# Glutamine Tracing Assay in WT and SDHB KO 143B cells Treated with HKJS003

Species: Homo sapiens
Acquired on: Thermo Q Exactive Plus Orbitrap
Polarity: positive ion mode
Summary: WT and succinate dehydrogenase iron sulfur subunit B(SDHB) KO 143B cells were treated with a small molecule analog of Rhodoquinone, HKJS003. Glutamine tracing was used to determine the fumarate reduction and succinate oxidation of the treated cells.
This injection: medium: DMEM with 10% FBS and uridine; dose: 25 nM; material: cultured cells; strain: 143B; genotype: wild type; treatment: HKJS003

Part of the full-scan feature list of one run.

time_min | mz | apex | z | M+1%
8.63 | 336.087 | 1.8e6 | - | -
8.63 | 179.049 | 1.4e6 | - | -
8.63 | 315.102 | 1.1e6 | 1 | 13
8.63 | 346.047 | 9.0e5 | - | -
8.63 | 132.057 | 6.9e5 | - | -
8.65 | 130.050 | 7.7e6 | - | -
8.65 | 152.074 | 3.5e6 | - | -
8.65 | 87.049 | 2.2e6 | - | -
8.65 | 103.052 | 1.1e6 | - | -
8.65 | 133.054 | 1.0e6 | - | -
8.65 | 83.061 | 7.5e5 | - | -
8.65 | 213.099 | 6.0e5 | - | -
8.68 | 131.047 | 6.9e6 | - | -
8.68 | 106.069 | 5.7e6 | - | -
8.68 | 86.052 | 3.9e6 | 1 | 7
8.68 | 172.074 | 4.6e5 | - | -
8.68 | 136.051 | 4.5e5 | - | -
8.70 | 84.045 | 5.6e6 | - | -
8.70 | 106.050 | 1.4e6 | - | -
8.70 | 214.091 | 4.3e5 | - | -
8.72 | 153.077 | 9.7e7 | 1 | 1
8.72 | 154.074 | 8.2e7 | - | -
8.72 | 135.067 | 3.1e7 | 1 | 1
8.72 | 148.061 | 2.8e7 | 1 | 16
8.72 | 149.058 | 2.2e7 | 1 | 17
8.72 | 88.058 | 2.1e7 | - | -
8.72 | 89.055 | 2.1e7 | - | -
8.72 | 151.071 | 1.7e7 | - | -
8.72 | 152.068 | 1.4e7 | 1 | 1
8.72 | 130.050 | 9.9e6 | 1 | 14
8.72 | 133.060 | 6.1e6 | - | -
8.72 | 107.066 | 5.1e6 | - | -
8.72 | 216.063 | 4.8e6 | 1 | 4
8.72 | 85.042 | 4.6e6 | - | -
8.72 | 152.074 | 4.5e6 | - | -
8.72 | 134.057 | 4.5e6 | - | -
8.72 | 87.049 | 3.7e6 | - | -
8.72 | 176.093 | 2.6e6 | - | -
8.72 | 102.055 | 2.0e6 | - | -
8.72 | 103.052 | 1.5e6 | 1 | 15
8.72 | 134.063 | 1.4e6 | - | -
8.72 | 85.048 | 1.3e6 | - | -
8.72 | 104.062 | 1.3e6 | - | -
8.72 | 133.054 | 1.2e6 | - | -
8.72 | 87.055 | 9.6e5 | - | -
8.72 | 402.135 | 8.1e5 | - | -
8.72 | 118.061 | 5.6e5 | - | -
8.72 | 174.087 | 5.2e5 | - | -
8.75 | 130.159 | 9.9e6 | - | -
8.75 | 399.145 | 9.3e6 | 1 | 11
8.75 | 176.103 | 1.4e6 | - | -
8.75 | 159.077 | 1.3e6 | - | -
8.75 | 400.143 | 1.0e6 | - | -
8.75 | 86.045 | 9.6e5 | - | -
8.75 | 238.045 | 9.5e5 | - | -
8.75 | 105.059 | 9.5e5 | - | -
8.75 | 171.077 | 7.0e5 | 1 | 22
8.75 | 246.156 | 6.9e5 | - | -
8.75 | 198.053 | 5.4e5 | - | -
8.75 | 250.093 | 5.4e5 | - | -
8.75 | 96.081 | 4.2e5 | - | -
8.75 | 513.140 | 4.2e5 | - | -
8.77 | 262.051 | 5.8e6 | - | -
8.77 | 86.097 | 1.4e6 | - | -
8.77 | 222.029 | 8.1e5 | - | -
8.77 | 184.057 | 7.8e5 | - | -
8.77 | 421.111 | 4.7e5 | - | -
8.79 | 206.055 | 4.7e6 | 1 | 7
8.79 | 139.123 | 1.4e6 | - | -
8.79 | 184.091 | 6.3e5 | - | -
8.79 | 399.130 | 5.0e5 | - | -
8.82 | 395.161 | 9.6e5 | - | -
8.84 | 86.097 | 2.1e6 | - | -
8.84 | 339.108 | 4.1e5 | - | -
8.86 | 367.139 | 1.0e8 | 1 | 11
8.86 | 389.122 | 2.6e6 | 1 | 13
8.86 | 185.071 | 1.6e6 | - | -
8.86 | 162.076 | 1.2e6 | - | -
8.86 | 582.211 | 7.1e5 | 1 | 30
8.86 | 140.011 | 4.5e5 | - | -
8.89 | 184.074 | 5.0e8 | 1 | 5
8.89 | 550.206 | 5.2e6 | 1 | 18
8.89 | 427.106 | 3.1e6 | 1 | 17
8.89 | 125.000 | 2.2e6 | - | -
8.89 | 98.985 | 7.9e5 | - | -
8.89 | 572.188 | 7.7e5 | 1 | 18
8.89 | 166.026 | 5.0e5 | - | -
8.89 | 378.124 | 4.3e5 | - | -
8.91 | 104.107 | 1.6e6 | - | -
8.91 | 90.092 | 1.1e6 | - | -
8.91 | 367.159 | 5.1e5 | - | -
8.91 | 733.272 | 4.3e5 | - | -
8.93 | 184.050 | 4.7e5 | - | -
8.96 | 74.097 | 1.8e7 | - | -
8.98 | 100.113 | 6.7e5 | - | -
9.03 | 74.097 | 1.7e7 | 1 | 5
9.03 | 428.037 | 5.6e5 | 1 | 10
9.05 | 74.097 | 1.7e7 | 1 | 5
9.05 | 138.055 | 8.6e5 | - | -
9.08 | 123.041 | 1.0e6 | - | -
9.08 | 395.109 | 5.7e5 | 1 | 15
9.08 | 791.155 | 4.0e5 | 1 | 62
9.08 | 139.052 | 4.0e5 | - | -
9.15 | 212.043 | 7.6e6 | 1 | 5
9.15 | 90.092 | 9.6e5 | - | -
9.15 | 405.010 | 9.4e5 | 1 | 11
9.17 | 608.089 | 5.0e6 | 1 | 56
9.17 | 204.087 | 4.1e6 | 1 | 8
9.17 | 205.084 | 2.0e6 | 1 | 9
9.17 | 138.055 | 2.0e6 | 1 | 8
9.17 | 187.073 | 9.6e5 | 1 | 10
9.17 | 139.052 | 9.3e5 | 1 | 9
9.17 | 422.036 | 6.3e5 | 1 | 10
9.17 | 168.066 | 4.2e5 | - | -
9.20 | 88.076 | 4.5e6 | - | -
9.20 | 144.066 | 7.0e5 | 1 | 10
9.20 | 115.123 | 6.1e5 | - | -
9.20 | 630.072 | 4.7e5 | 1 | 60
9.22 | 111.092 | 1.3e6 | - | -
9.22 | 114.092 | 6.2e5 | - | -
9.22 | 653.147 | 4.8e5 | - | -
9.25 | 74.097 | 1.8e7 | - | -
9.25 | 118.087 | 6.8e6 | - | -
9.29 | 74.097 | 1.8e7 | - | -
9.32 | 86.097 | 4.3e5 | - | -
9.34 | 110.072 | 1.1e6 | - | -
9.34 | 115.123 | 5.7e5 | - | -
9.37 | 156.077 | 4.1e6 | 1 | 7
9.37 | 280.150 | 4.1e5 | 1 | 29
9.39 | 277.139 | 5.5e6 | 1 | 13
9.39 | 88.076 | 3.9e6 | - | -
9.39 | 282.156 | 2.3e6 | 1 | 6
9.39 | 399.145 | 4.9e5 | 1 | 15
9.39 | 304.138 | 4.2e5 | - | -
9.41 | 299.121 | 9.6e5 | 1 | 11
9.44 | 74.097 | 1.5e7 | - | -
9.44 | 146.165 | 1.0e6 | 1 | 8
9.44 | 262.151 | 7.0e5 | 1 | 9
9.44 | 204.134 | 4.3e5 | 1 | 10
9.46 | 232.140 | 1.4e6 | 1 | 8
9.61 | 74.097 | 1.5e7 | - | -
9.61 | 335.074 | 1.0e6 | 1 | 10
9.65 | 245.057 | 7.7e5 | 1 | 6
9.65 | 134.027 | 4.1e5 | - | -
9.68 | 223.075 | 1.0e7 | 1 | 7
9.68 | 320.021 | 6.4e5 | - | -
9.68 | 278.994 | 6.1e5 | - | -
9.68 | 88.022 | 5.5e5 | - | -
9.68 | 224.072 | 4.8e5 | - | -
9.77 | 104.107 | 2.0e6 | - | -
9.80 | 315.130 | 4.9e5 | - | -
9.80 | 316.127 | 4.2e5 | - | -
9.82 | 88.076 | 4.0e6 | - | -
9.87 | 74.097 | 1.7e7 | - | -
9.89 | 88.076 | 4.4e6 | - | -
9.94 | 104.107 | 1.0e7 | - | -
9.94 | 508.003 | 2.4e6 | 1 | 15
9.94 | 75.101 | 8.2e5 | - | -
9.99 | 405.009 | 2.1e6 | 1 | 9
9.99 | 584.089 | 1.1e6 | 1 | 20
9.99 | 422.036 | 8.0e5 | 1 | 10
10.02 | 74.097 | 1.7e7 | - | -
10.04 | 74.097 | 1.6e7 | - | -
10.09 | 104.107 | 1.5e7 | 1 | 6
10.14 | 74.097 | 1.6e7 | - | -
10.23 | 127.039 | 6.7e5 | 1 | 7
10.23 | 243.027 | 4.3e5 | - | -
10.26 | 283.019 | 1.1e6 | 1 | 6
10.26 | 305.098 | 6.2e5 | - | -
10.26 | 306.095 | 6.1e5 | 1 | 10
10.26 | 115.123 | 6.0e5 | - | -
10.26 | 225.016 | 6.0e5 | 1 | 9
10.26 | 350.156 | 5.7e5 | 1 | 15
10.26 | 261.037 | 4.8e5 | - | -
10.38 | 265.112 | 2.2e6 | 1 | 13
10.38 | 122.072 | 7.2e5 | - | -
10.45 | 397.165 | 8.9e5 | 1 | 17
10.55 | 203.150 | 1.5e6 | 1 | 9
10.55 | 142.948 | 4.2e5 | - | -
10.57 | 242.642 | 9.7e5 | 2 | 25
10.72 | 74.097 | 1.7e7 | - | -
10.81 | 618.176 | 8.7e5 | - | -
10.81 | 619.174 | 8.1e5 | 1 | 43
10.81 | 613.160 | 7.3e5 | 1 | 57
10.86 | 74.097 | 1.7e7 | - | -
10.89 | 88.076 | 4.5e6 | - | -
10.89 | 249.072 | 5.4e5 | 1 | 11
10.94 | 502.003 | 5.1e5 | 1 | 13
10.96 | 88.076 | 4.6e6 | - | -
10.96 | 484.976 | 7.6e5 | 1 | 11
11.08 | 83.061 | 5.5e5 | - | -
11.15 | 74.097 | 1.6e7 | - | -
11.25 | 74.097 | 1.7e7 | 1 | 0
11.30 | 189.160 | 1.5e6 | 1 | 11
11.32 | 74.097 | 1.6e7 | 1 | 0
11.37 | 74.097 | 1.6e7 | - | -
11.37 | 144.982 | 4.6e5 | - | -
11.40 | 133.097 | 1.5e6 | 1 | 5
11.40 | 115.087 | 4.3e5 | - | -
11.42 | 74.097 | 1.7e7 | - | -
